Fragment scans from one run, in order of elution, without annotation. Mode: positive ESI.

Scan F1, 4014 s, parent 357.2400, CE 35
TOP: [339.324]
MID: [321.222]

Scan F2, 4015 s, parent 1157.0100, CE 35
TOP: [1133.539	1139.761	682.414	1007.508]
HIGH: [1095.734	388.659	908.242	1094.888]
MID: [1057.628	654.581]

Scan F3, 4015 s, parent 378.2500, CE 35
TOP: [361.125	360.400	343.023	289.091]
HIGH: [321.250	263.267	318.344	161.060	305.333]
MID: [329.251]

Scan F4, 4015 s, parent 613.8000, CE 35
TOP: [595.164	596.362	425.410	437.516]
HIGH: [591.519	476.896	465.656	469.336	584.754	455.119]

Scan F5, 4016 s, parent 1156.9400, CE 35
TOP: [1115.871]
MID: [437.041	921.241	1008.839	500.547	566.108	549.545	938.245]
LOW: [1133.571]

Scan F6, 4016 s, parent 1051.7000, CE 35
TOP: [1014.278]
HIGH: [540.437	970.485	680.346	1005.525]
MID: [953.381	1034.648	441.352	439.274]

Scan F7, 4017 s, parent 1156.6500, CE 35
TOP: [1111.023	1127.277	1093.628	1141.281]
HIGH: [1007.774]
MID: [654.581	988.719	1106.660	1139.306	682.302]

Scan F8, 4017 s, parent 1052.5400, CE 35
TOP: [735.541	887.482	806.494]
HIGH: [542.478]
MID: [491.309	992.069	570.235	788.510	1034.974]
LOW: [816.768]

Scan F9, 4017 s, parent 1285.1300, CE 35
TOP: [1255.431	1204.298]
HIGH: [1227.306	1214.341]
MID: [860.364	958.800	1260.365	1067.627	626.342	1256.977]

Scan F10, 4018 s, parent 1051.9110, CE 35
TOP: [970.555	931.324	1009.592]
HIGH: [594.484	938.461	964.134	809.622	454.177	1034.108	588.166]

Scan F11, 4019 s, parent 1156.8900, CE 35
TOP: [674.559	1007.717	334.185	1102.523	1077.603]
HIGH: [1057.709	654.387	550.564	980.491]
MID: [899.976]

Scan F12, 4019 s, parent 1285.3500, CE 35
TOP: [1244.672	1259.856]
HIGH: [1071.528	1260.625	731.807	989.761	1237.777	840.070	1214.317	1249.407]

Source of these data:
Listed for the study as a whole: food metagenome, blank sample
MS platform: LTQ-FT (Thermo Fisher Scientific)
Run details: food: Cheeses (processed); organism: food metagenome
Title: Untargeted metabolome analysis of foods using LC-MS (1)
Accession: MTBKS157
